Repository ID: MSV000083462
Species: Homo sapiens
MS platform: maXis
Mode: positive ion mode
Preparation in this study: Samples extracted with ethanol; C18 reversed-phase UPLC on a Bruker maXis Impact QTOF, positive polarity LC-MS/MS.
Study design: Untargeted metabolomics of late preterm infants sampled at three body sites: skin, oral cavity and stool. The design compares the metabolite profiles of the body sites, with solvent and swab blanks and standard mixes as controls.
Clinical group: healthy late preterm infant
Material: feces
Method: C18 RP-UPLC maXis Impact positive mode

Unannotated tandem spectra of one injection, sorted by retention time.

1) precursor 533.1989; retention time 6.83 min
{105.0335 81, 149.0598 18, 163.0745 100, 164.0780 10, 215.0220 15, 301.1084 23, 319.0463 10, 362.1267 63, 381.0964 12, 399.1095 43, 503.1354 70, 504.1388 24, 521.1449 32, 531.3397 11}

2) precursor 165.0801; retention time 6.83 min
{77.0395 22, 78.0426 2, 95.0491 36, 96.0526 4, 105.0352 100, 106.0377 15, 163.0758 2}

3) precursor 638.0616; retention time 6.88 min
{89.0602 22, 133.0854 38, 144.0771 11, 165.0903 12, 177.1107 19, 247.2054 19, 291.2321 10, 319.1935 14, 337.2030 100, 338.2084 21, 355.2148 39, 365.1355 10, 451.2292 14, 635.4306 21}

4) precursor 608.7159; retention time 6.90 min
{89.0608 9, 121.0654 6, 133.0873 14, 144.0782 5, 166.0924 4, 177.1128 9, 241.2174 4, 247.2055 8, 291.2317 4, 407.2066 5, 451.2319 5, 495.2581 4, 605.4272 100, 606.4303 54}

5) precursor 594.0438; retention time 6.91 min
{89.0603 57, 121.0657 42, 124.0807 18, 133.0866 100, 144.0775 28, 165.0930 21, 166.0911 16, 177.1132 52, 247.2077 48, 291.2343 20, 407.2046 21, 451.2329 31, 495.2607 20, 591.4097 26}

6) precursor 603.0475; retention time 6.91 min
{85.1028 16, 89.0610 62, 102.0681 19, 121.0652 29, 124.0813 20, 133.0866 100, 144.0780 23, 177.1131 45, 247.2067 35, 291.2327 18, 407.2066 19, 451.2327 27, 600.3832 34, 600.8854 32}

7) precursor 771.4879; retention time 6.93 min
{89.0622 11, 121.0674 4, 133.0885 19, 144.0795 5, 166.0933 5, 177.1150 12, 188.1066 3, 221.1413 4, 247.2099 11, 291.2365 8, 768.4683 8, 768.9776 7, 769.4907 5, 771.4768 100}

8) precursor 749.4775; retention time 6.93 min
{89.0620 45, 121.0670 23, 124.0831 17, 133.0881 100, 144.0800 22, 166.0934 21, 177.1150 54, 247.2104 54, 291.2366 44, 407.2108 18, 451.2379 18, 746.4528 42, 746.9604 38, 747.4649 21}

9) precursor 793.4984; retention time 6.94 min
{89.0618 7, 133.0885 14, 144.0797 4, 166.0936 5, 177.1151 9, 188.1058 3, 247.2095 8, 291.2365 6, 407.2106 3, 451.2380 3, 790.4805 6, 790.9913 7, 791.5046 6, 793.4897 100}

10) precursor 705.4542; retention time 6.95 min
{89.0624 44, 102.0703 18, 121.0673 26, 124.0830 19, 133.0888 87, 144.0800 20, 165.0947 18, 177.1156 44, 247.2109 54, 291.2377 37, 365.1439 100, 702.4300 56, 702.9317 40, 703.4369 19}

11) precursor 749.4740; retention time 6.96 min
{89.0622 8, 121.0671 4, 133.0892 14, 144.0805 5, 165.0944 3, 166.0943 4, 177.1164 7, 247.2112 8, 291.2384 7, 451.2369 3, 746.4574 8, 746.9627 7, 747.4619 4, 749.4671 100}

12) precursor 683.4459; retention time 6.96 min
{89.0624 52, 102.0705 17, 121.0676 33, 124.0838 19, 133.0889 100, 144.0811 17, 165.0950 19, 177.1159 48, 247.2102 62, 291.2382 36, 451.2393 17, 680.4163 58, 680.9183 44, 681.4199 24}

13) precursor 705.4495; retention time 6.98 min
{89.0627 8, 121.0676 5, 133.0893 12, 144.0805 3, 166.0939 3, 177.1163 7, 247.2112 7, 291.2389 5, 365.1454 13, 451.2420 3, 702.4314 10, 702.9360 8, 703.4382 4, 705.4415 100}

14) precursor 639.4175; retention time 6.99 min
{89.0627 61, 102.0708 21, 121.0678 43, 133.0892 100, 144.0808 22, 147.0852 18, 165.0948 22, 177.1163 42, 247.2114 60, 291.2390 37, 451.2415 19, 636.3906 92, 636.8934 67, 637.3950 31}

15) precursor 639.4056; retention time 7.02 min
{89.0626 7, 121.0677 5, 124.0838 3, 133.0892 14, 144.0802 3, 147.0832 3, 177.1162 6, 247.2114 6, 291.2381 4, 407.2115 3, 636.3893 13, 636.8932 8, 637.3940 5, 639.3991 100}

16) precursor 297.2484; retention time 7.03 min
{67.0576 8, 81.0726 25, 93.0724 11, 95.0881 37, 107.0882 10, 109.1035 23, 121.1040 7, 127.1146 8, 135.1199 14, 153.1308 7, 155.1462 24, 169.1257 100, 170.1292 8, 279.2364 6}

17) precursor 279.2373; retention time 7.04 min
{67.0567 19, 79.0571 21, 81.0720 45, 93.0721 22, 95.0886 69, 107.0868 11, 109.1034 40, 119.0878 14, 121.1028 20, 123.1201 11, 135.1188 10, 149.0278 11, 169.1265 100, 279.2354 10}

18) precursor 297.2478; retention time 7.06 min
{67.0580 10, 81.0726 39, 93.0722 17, 95.0882 52, 107.0880 14, 109.1034 28, 121.1041 15, 135.1199 14, 155.1465 26, 169.1253 100, 169.1618 26, 183.1411 66, 251.2413 12, 279.2369 10}

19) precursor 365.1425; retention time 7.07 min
{85.1056 7, 89.0618 15, 105.0342 7, 133.0879 5, 150.1316 6, 195.1250 6, 206.1970 10, 243.1033 10, 365.1431 100}

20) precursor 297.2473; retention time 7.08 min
{67.0570 6, 81.0724 19, 93.0720 10, 95.0874 32, 107.0879 9, 109.1031 18, 121.1029 9, 135.1189 12, 153.1300 11, 169.1252 13, 169.1613 38, 183.1411 100, 184.1443 9, 251.2408 16}

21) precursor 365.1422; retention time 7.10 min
{89.0615 12, 95.0875 7, 243.1060 9, 363.2225 5, 365.1422 100}

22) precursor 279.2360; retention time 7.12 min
{79.0563 44, 81.0718 66, 83.0881 40, 91.0561 38, 93.0721 76, 95.0878 57, 97.0667 40, 105.0713 30, 107.0871 75, 109.1046 34, 121.1030 48, 135.1194 47, 153.1299 100, 183.1405 25}

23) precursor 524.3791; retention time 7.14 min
{86.0985 5, 104.1087 23, 105.1126 1, 125.0015 6, 184.0758 100, 185.0792 7, 258.1141 3, 341.3105 5, 342.3138 1, 506.3690 4, 507.3710 1, 524.3791 23}

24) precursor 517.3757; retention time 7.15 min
{80.0571 1, 85.1034 1, 89.0616 5, 102.0689 1, 124.0822 1, 133.0882 6, 144.0791 1, 177.1143 3, 221.1419 1, 227.1287 1, 265.2542 1, 375.2045 1, 515.3281 2, 517.3790 100}

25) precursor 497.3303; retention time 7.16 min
{87.0467 1, 89.0618 9, 102.0697 2, 133.0883 11, 177.1135 4, 184.0748 2, 241.2195 6, 242.2222 1, 251.0838 2, 433.2018 1, 494.3192 20, 494.8213 14, 495.3228 8, 497.3275 100}

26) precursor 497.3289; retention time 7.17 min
{85.1029 2, 87.0468 1, 89.0618 10, 102.0698 1, 133.0880 11, 177.1142 4, 184.0764 1, 241.2203 5, 277.0986 1, 494.3183 23, 494.8195 16, 495.3221 7, 495.8193 1, 497.3270 100}

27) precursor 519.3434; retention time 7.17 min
{86.0994 2, 89.0615 7, 104.1090 16, 125.0015 4, 133.0875 8, 177.1153 4, 184.0756 62, 241.2202 2, 341.3073 3, 506.3691 3, 516.3326 16, 516.8342 13, 517.3784 96, 519.3409 100}

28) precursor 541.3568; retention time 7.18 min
{89.0619 8, 124.0833 2, 133.0879 12, 144.0782 2, 166.0927 1, 177.1133 4, 241.2206 3, 253.1370 6, 299.1434 3, 538.3464 14, 538.8482 12, 539.3516 5, 539.8497 2, 541.3547 100}

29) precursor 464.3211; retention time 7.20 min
{71.0879 13, 85.1046 25, 87.0462 12, 89.0612 88, 133.0875 100, 177.1136 46, 289.1710 19, 318.2054 19, 333.1927 25, 353.2083 14, 371.2166 14, 375.2045 18, 377.2165 15, 419.2294 14}

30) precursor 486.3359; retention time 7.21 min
{71.0881 16, 85.1025 18, 87.0469 21, 89.0616 95, 102.0703 17, 133.0880 100, 177.1123 50, 183.1399 15, 221.1413 23, 289.1667 36, 333.1945 34, 340.2241 28, 375.2022 29, 419.2319 21}

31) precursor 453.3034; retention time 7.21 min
{85.1030 5, 89.0616 26, 133.0878 21, 177.1143 11, 207.0558 7, 233.0738 5, 251.0834 7, 277.0978 9, 428.2794 7, 450.2919 90, 450.7925 66, 451.2937 23, 451.7936 5, 453.3004 100}

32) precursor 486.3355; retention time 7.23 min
{71.0879 18, 85.1022 22, 89.0612 90, 117.0914 15, 133.0874 100, 144.0786 15, 177.1143 61, 289.1663 28, 333.1938 29, 340.2240 20, 375.2030 18, 377.2184 20, 419.2265 15, 481.2619 12}

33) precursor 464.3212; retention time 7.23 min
{71.0883 13, 85.1028 33, 87.0457 13, 89.0618 81, 102.0693 10, 133.0877 100, 177.1143 56, 221.1406 10, 289.1651 23, 333.1938 28, 375.2017 17, 377.2203 14, 419.2301 17, 433.1968 11}

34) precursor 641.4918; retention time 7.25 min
{71.0879 5, 85.1030 14, 87.0462 6, 89.0613 60, 111.1189 5, 113.1340 7, 117.0925 8, 127.1491 5, 133.0875 100, 134.0906 8, 177.1141 54, 221.1412 11, 459.2839 5, 639.4126 7}

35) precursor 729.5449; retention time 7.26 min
{85.1034 12, 87.0460 6, 89.0613 52, 99.1187 7, 113.1337 8, 117.0926 11, 127.1493 7, 131.0721 7, 133.0874 100, 175.0992 7, 177.1138 48, 184.0753 22, 221.1403 11, 315.2924 6}

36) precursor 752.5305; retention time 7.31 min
{751.5267 100, 752.5304 39}

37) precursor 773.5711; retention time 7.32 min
{85.1031 10, 87.0452 6, 89.0614 49, 113.1336 7, 117.0924 9, 127.1492 7, 133.0875 100, 134.0897 6, 175.0971 6, 177.1140 52, 183.2127 12, 221.1412 10, 271.2672 7, 773.5719 7}

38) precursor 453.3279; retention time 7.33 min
{73.0301 13, 87.0453 7, 89.0611 45, 102.0687 8, 124.0819 8, 133.0877 43, 177.1136 18, 207.0557 8, 251.0815 10, 277.1012 8, 428.2814 7, 450.2894 100, 450.7918 78, 451.2921 19}

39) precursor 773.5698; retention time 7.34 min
{85.1029 11, 87.0448 6, 89.0614 49, 99.1173 6, 113.1332 5, 117.0915 9, 127.1484 7, 131.0719 6, 133.0871 100, 134.0917 6, 177.1133 47, 183.2122 16, 221.1406 13, 315.2918 5}

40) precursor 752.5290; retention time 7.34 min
{751.5261 100, 752.5295 37}

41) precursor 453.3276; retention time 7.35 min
{73.0301 10, 85.1025 10, 89.0608 44, 102.0683 14, 124.0827 7, 133.0874 50, 177.1138 15, 233.0699 7, 251.0815 7, 277.0982 7, 428.2793 8, 450.2881 100, 450.7906 69, 451.2913 24}

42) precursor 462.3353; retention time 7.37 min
{71.0871 14, 85.1019 13, 89.0610 91, 107.0720 7, 133.0869 100, 177.1128 39, 274.1839 7, 283.1792 10, 289.1621 15, 333.1899 15, 375.1999 7, 377.2186 8, 419.2284 6, 459.3261 15}

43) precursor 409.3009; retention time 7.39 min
{71.0882 9, 80.0566 9, 89.0609 38, 102.0701 8, 133.0868 28, 177.1125 8, 207.0549 14, 233.0716 16, 251.0806 22, 277.0956 20, 321.1247 7, 406.2617 71, 406.7627 100, 407.2654 25}

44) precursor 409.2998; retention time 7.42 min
{73.0301 12, 89.0610 42, 133.0853 25, 177.1135 7, 207.0545 22, 233.0706 13, 251.0804 18, 277.0953 13, 321.1229 11, 384.2503 14, 384.7484 13, 406.2614 68, 406.7627 100, 407.2654 37}

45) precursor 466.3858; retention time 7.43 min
{71.0874 13, 85.1031 24, 87.0450 6, 89.0610 100, 117.0920 6, 127.1497 5, 133.0863 95, 134.0892 6, 177.1125 35, 195.1235 6, 239.1496 8, 283.1754 15, 318.2079 5, 333.1898 9}

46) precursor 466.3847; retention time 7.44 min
{71.0873 21, 85.1023 34, 89.0609 100, 97.1020 6, 133.0867 97, 134.0901 8, 177.1128 37, 195.1228 6, 239.1477 8, 283.1732 13, 289.1627 11, 318.2116 7, 333.1886 13, 377.2170 8}

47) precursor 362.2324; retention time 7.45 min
{161.0646 7, 163.0283 7, 181.0389 4, 189.0423 6, 205.0918 5, 207.0547 17, 225.0654 5, 233.0695 11, 251.0812 20, 277.0968 14, 321.1231 7, 340.2197 14, 340.7213 6, 362.2334 100}

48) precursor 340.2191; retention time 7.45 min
{105.0337 20, 161.0647 10, 163.0756 14, 207.0540 21, 227.1067 13, 233.0691 16, 249.1183 9, 251.0803 29, 277.0970 18, 280.2655 9, 298.2760 9, 318.2066 19, 321.1231 9, 340.2206 100}

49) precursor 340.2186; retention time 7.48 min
{105.0340 15, 142.1587 18, 163.0278 11, 163.0749 12, 207.0544 19, 233.0703 13, 251.0807 25, 277.0965 25, 280.2636 63, 281.2673 13, 298.2740 100, 299.2766 17, 318.2077 12, 340.2193 93}

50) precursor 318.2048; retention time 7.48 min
{105.0345 9, 149.0597 16, 150.0634 16, 161.0658 20, 163.0271 15, 183.0775 17, 205.0924 13, 207.0534 28, 227.1012 11, 233.0710 19, 251.0802 34, 277.0977 25, 296.1931 13, 318.2066 100}

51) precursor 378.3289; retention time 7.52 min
{71.0868 24, 85.1019 40, 89.0601 100, 107.0706 9, 111.1172 5, 133.0854 52, 134.0894 9, 139.0512 8, 145.1012 7, 151.0948 14, 159.1152 8, 177.1118 16, 195.1223 40, 196.1261 9}

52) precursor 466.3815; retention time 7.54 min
{71.0862 15, 85.1018 22, 89.0600 100, 90.0637 4, 107.0680 3, 117.0913 4, 133.0855 70, 134.0885 5, 177.1102 24, 180.9894 5, 183.2106 7, 195.1224 5, 239.1483 8, 283.1751 13}

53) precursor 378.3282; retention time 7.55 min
{71.0867 14, 85.1007 15, 89.0595 100, 90.0626 8, 95.0854 7, 97.1022 8, 107.0706 6, 109.1020 7, 133.0862 78, 134.0874 9, 145.1004 6, 151.0963 19, 177.1129 10, 195.1205 33}

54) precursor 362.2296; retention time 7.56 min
{161.0643 7, 163.0272 6, 181.0400 6, 189.0440 7, 207.0534 16, 227.1028 5, 233.0683 12, 249.1165 7, 251.0791 25, 271.1270 5, 277.0964 20, 321.1187 7, 340.2196 11, 362.2314 100}

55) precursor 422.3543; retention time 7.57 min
{71.0866 5, 85.1011 9, 89.0599 33, 133.0851 25, 134.9834 10, 136.0751 5, 152.9939 48, 162.9786 31, 165.0542 4, 177.1110 5, 180.9888 100, 198.9985 17, 237.0509 4, 239.1475 6}

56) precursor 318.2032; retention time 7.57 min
{105.0335 14, 149.0594 21, 150.0632 15, 161.0651 15, 181.0369 12, 183.0766 12, 205.0894 13, 207.0529 33, 227.1030 16, 233.0682 28, 251.0789 36, 277.0936 27, 296.1917 16, 318.2044 100}

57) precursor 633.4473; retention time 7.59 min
{85.1003 1, 89.0611 1, 133.0860 1, 177.1103 1, 307.2630 3, 308.2643 1, 575.4061 1, 576.4109 1, 591.3782 1, 630.3807 1, 631.4351 2, 633.4467 100}

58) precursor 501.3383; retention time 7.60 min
{89.0578 1, 274.1776 1, 337.1989 1, 443.3315 8, 444.3360 2, 445.3358 1, 499.3537 1, 501.3384 100}

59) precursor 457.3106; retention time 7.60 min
{121.1001 1, 189.1628 2, 207.1725 5, 208.1779 1, 215.1405 1, 229.1570 5, 233.1525 3, 247.1682 2, 399.3045 5, 400.3071 1, 437.3391 3, 438.3414 1, 455.3460 4, 457.3118 100}

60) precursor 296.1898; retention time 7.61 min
{100.9888 10, 139.0500 10, 145.0165 8, 161.0644 44, 163.0266 32, 181.0368 16, 183.0775 41, 189.0404 16, 205.0891 24, 207.0516 65, 233.0660 39, 251.0785 64, 277.0929 31, 296.1912 100}
